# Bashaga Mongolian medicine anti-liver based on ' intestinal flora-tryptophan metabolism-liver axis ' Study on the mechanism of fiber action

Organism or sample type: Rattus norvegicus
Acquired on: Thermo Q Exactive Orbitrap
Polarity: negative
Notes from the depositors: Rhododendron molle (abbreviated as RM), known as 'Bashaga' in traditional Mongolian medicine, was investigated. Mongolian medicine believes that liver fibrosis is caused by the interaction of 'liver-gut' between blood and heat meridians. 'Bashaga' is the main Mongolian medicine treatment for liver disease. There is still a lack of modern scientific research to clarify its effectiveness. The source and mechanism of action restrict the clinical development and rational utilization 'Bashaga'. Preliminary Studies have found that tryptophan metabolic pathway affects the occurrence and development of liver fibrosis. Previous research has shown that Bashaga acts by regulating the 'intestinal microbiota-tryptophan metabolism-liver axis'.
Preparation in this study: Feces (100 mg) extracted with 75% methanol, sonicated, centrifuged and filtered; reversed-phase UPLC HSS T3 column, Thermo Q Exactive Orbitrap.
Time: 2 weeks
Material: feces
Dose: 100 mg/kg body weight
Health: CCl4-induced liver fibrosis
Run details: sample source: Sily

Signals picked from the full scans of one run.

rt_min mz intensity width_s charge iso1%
1.95 187.8727 3.2e4 20 - -
1.95 257.9151 3.2e4 10 - -
1.95 220.8725 2.7e4 27 - -
1.95 203.9355 2.5e4 14 - -
1.99 268.9197 9.3e4 19 - -
1.99 208.9358 6.4e4 39 - -
1.99 215.9260 2.4e4 27 - -
2.02 182.9185 7.2e4 41 - -
2.02 244.8964 7.1e4 37 - -
2.02 146.9602 6.7e4 68 - -
2.02 163.8459 5.2e4 33 - -
2.02 249.8916 4.9e4 35 - -
2.02 163.9403 4.3e4 58 - -
2.02 246.8638 4.1e4 49 - -
2.02 209.9183 4.1e4 39 - -
2.02 270.9153 3.7e4 12 - -
2.02 308.8636 3.5e4 35 - -
2.02 105.9345 3.4e4 37 - -
2.02 229.9154 3.2e4 60 - -
2.02 341.8359 3.1e4 31 - -
2.02 159.8858 2.9e4 43 - -
2.02 186.9329 2.8e4 19 - -
2.02 243.9116 2.5e4 14 - -
2.05 174.9552 2.8e5 73 - -
2.05 207.9180 1.6e5 56 - -
2.05 187.9410 1.0e5 77 - -
2.05 324.8458 8.3e4 37 - -
2.05 196.8844 7.3e4 56 - -
2.05 242.8871 6.3e4 35 - -
2.05 235.8434 5.8e4 39 - -
2.05 233.8794 5.8e4 29 - -
2.05 320.8861 5.7e4 41 - -
2.05 163.9126 5.0e4 60 - -
2.05 263.8660 4.7e4 35 - -
2.05 178.9150 4.4e4 37 - -
2.05 257.8563 4.4e4 49 - -
2.05 172.8625 4.3e4 37 - -
2.05 196.9256 3.8e4 49 - -
2.05 144.9422 3.7e4 62 - -
2.05 290.8535 3.6e4 49 - -
2.05 295.8429 3.3e4 16 - -
2.05 248.9214 3.3e4 39 - -
2.05 246.8861 3.1e4 49 - -
2.05 200.8803 3.0e4 52 - -
2.05 144.9582 2.9e4 12 - -
2.05 118.9973 2.9e4 45 - -
2.05 188.9323 2.6e4 52 - -
2.05 241.7930 2.6e4 30 - -
2.05 305.8401 2.4e4 47 - -
2.05 316.8695 2.4e4 12 - -
2.05 173.8623 2.4e4 26 - -
2.09 207.8361 1.6e5 35 - -
2.09 102.9474 1.3e5 64 - -
2.09 204.8630 1.0e5 30 - -
2.09 203.8448 9.3e4 51 - -
2.09 206.8602 8.0e4 33 - -
2.09 189.8653 7.8e4 51 - -
2.09 159.8590 7.2e4 35 - -
2.09 198.9357 7.0e4 60 - -
2.09 214.8918 5.1e4 33 - -
2.09 189.8503 5.1e4 35 - -
2.09 177.8438 4.8e4 33 - -
2.09 245.9027 4.8e4 35 - -
2.09 197.9016 4.7e4 47 - -
2.09 217.8652 4.5e4 39 - -
2.09 280.8681 4.0e4 35 - -
2.09 250.8457 3.4e4 43 - -
2.09 114.9503 3.2e4 19 - -
2.09 171.8652 2.8e4 29 - -
2.09 287.7756 2.4e4 22 - -
2.12 276.8676 4.0e5 31 - -
2.12 122.8929 3.2e5 56 - -
2.12 216.8531 3.0e5 53 - -
2.12 133.0130 1.9e5 18 - -
2.12 157.8619 1.0e5 39 - -
2.12 127.8690 9.3e4 37 - -
2.12 215.8680 7.1e4 33 - -
2.12 327.5605 6.9e4 11 - -
2.12 278.8411 5.9e4 37 - -
2.12 161.8488 5.3e4 33 - -
2.12 148.9177 5.1e4 62 - -
2.12 179.8409 4.6e4 33 - -
2.12 197.9056 4.0e4 33 - -
2.12 152.8938 3.6e4 17 - -
2.12 218.8529 3.5e4 47 - -
2.12 218.8680 3.0e4 47 - -
2.12 295.8309 2.9e4 41 - -
2.12 249.9288 2.9e4 19 - -
2.12 268.8122 2.8e4 26 - -
2.12 274.8725 2.8e4 26 - -
2.12 343.8364 2.7e4 22 - -
2.12 170.9405 2.4e4 52 - -
2.16 190.9276 3.5e5 64 1 4
2.16 307.8558 2.2e5 53 - -
2.16 163.9278 1.4e5 54 - -
2.16 203.8551 1.3e5 35 - -
2.16 278.8646 1.3e5 37 - -
2.16 224.9208 1.2e5 54 - -
2.16 231.9312 1.2e5 79 - -
2.16 258.9015 1.1e5 29 - -
2.16 146.9223 1.1e5 68 - -
2.16 216.8805 1.1e5 37 - -
2.16 303.8867 9.4e4 29 - -
2.16 286.8965 8.7e4 29 - -
2.16 278.8530 8.4e4 49 - -
2.16 187.8497 7.3e4 39 - -
2.16 233.8555 7.0e4 35 - -
2.16 261.8748 6.3e4 29 - -
2.16 205.9148 6.3e4 54 - -
2.16 309.8560 6.2e4 33 - -
2.16 209.8331 5.6e4 29 - -
2.16 200.8581 5.1e4 35 - -
2.16 241.8822 4.9e4 35 - -
2.16 326.8463 4.8e4 49 - -
2.16 232.9390 4.7e4 18 - -
2.16 116.9314 4.4e4 56 - -
2.16 206.8238 4.1e4 37 - -
2.16 291.8836 3.7e4 49 - -
2.16 336.8585 3.5e4 37 - -
2.16 311.8516 3.1e4 39 - -
2.16 338.8589 3.1e4 35 - -
2.16 191.8455 2.9e4 37 - -
2.16 221.8747 2.7e4 22 - -
2.16 263.8765 2.6e4 33 - -
2.16 333.7806 2.6e4 22 - -
2.16 198.8844 2.5e4 26 - -
2.16 297.7329 2.5e4 23 - -
2.16 165.9079 2.4e4 49 - -
2.19 253.8426 7.5e4 41 - -
2.19 226.9087 7.5e4 37 - -
2.19 218.8759 7.3e4 37 - -
2.19 217.8603 5.1e4 51 - -
2.19 153.0216 4.5e4 16 - -
2.19 228.9042 3.2e4 33 - -
2.19 205.9352 3.2e4 51 - -
2.19 244.8842 3.0e4 26 - -
2.19 144.8718 2.6e4 26 - -
2.19 115.0024 2.5e4 16 - -
2.19 310.0134 2.4e4 8 - -
2.19 198.9035 2.3e4 29 - -
2.19 348.8588 2.3e4 41 - -
2.23 205.8390 1.7e5 35 - -
2.23 210.0877 1.6e5 10 - -
2.23 125.8719 1.6e5 37 - -
2.23 179.9354 1.0e5 53 - -
2.23 224.9083 9.8e4 39 - -
2.23 241.9111 6.5e4 33 - -
2.23 163.8964 6.4e4 68 - -
2.23 188.9120 4.8e4 49 - -
2.23 142.8748 4.6e4 26 - -
2.23 165.8935 3.0e4 49 - -
2.23 228.8205 2.4e4 21 - -
2.25 259.8775 2.1e5 28 - -
2.25 231.8822 1.7e5 30 - -
2.25 188.8575 7.2e4 51 - -
2.25 205.8603 7.0e4 51 - -
2.25 217.8534 7.0e4 51 - -
2.25 269.9063 6.7e4 30 - -
2.25 104.9266 6.7e4 54 - -
2.25 324.9484 6.3e4 14 - -
2.25 290.9683 5.0e4 17 - -
2.25 316.7783 4.7e4 35 - -
2.25 197.8889 4.7e4 44 - -
2.25 247.8534 4.6e4 31 - -
2.25 158.8920 2.6e4 35 - -
2.25 161.8930 2.6e4 45 - -
2.25 169.8939 2.6e4 26 - -
2.25 351.7912 2.6e4 26 - -
2.25 188.8938 2.5e4 14 - -
2.25 162.9325 2.4e4 29 - -
2.25 205.9023 2.4e4 45 - -
2.29 245.9706 1.9e5 17 - -
2.29 240.9017 1.7e5 37 - -
2.29 225.9261 1.6e5 37 - -
2.29 217.0823 1.2e5 10 - -
2.29 270.9105 9.4e4 12 - -
2.29 297.9294 6.7e4 14 - -
2.29 272.9077 6.6e4 14 - -
2.29 362.8752 5.9e4 62 1 29
2.29 215.9960 4.5e4 12 - -
2.29 244.9625 4.5e4 14 - -
2.29 288.9524 4.2e4 14 - -
2.29 307.9584 3.4e4 14 - -
2.29 314.9683 3.2e4 23 - -
2.29 262.9607 3.2e4 17 - -
2.29 229.0461 2.8e4 21 - -
2.29 276.0034 2.7e4 12 - -
2.29 332.9241 2.5e4 12 - -
2.29 264.9611 2.5e4 12 - -
2.29 256.8929 2.3e4 29 - -
2.32 322.1142 9.3e4 21 - -
2.32 205.8523 7.0e4 35 - -
2.32 278.9921 6.6e4 14 - -
2.32 116.0340 4.2e4 27 - -
2.32 214.8586 3.6e4 35 - -
2.32 315.9215 3.3e4 12 - -
2.32 156.8938 3.2e4 58 - -
2.32 152.8939 3.0e4 27 - -
2.32 264.0020 2.8e4 11 - -
2.32 218.0119 2.6e4 22 - -
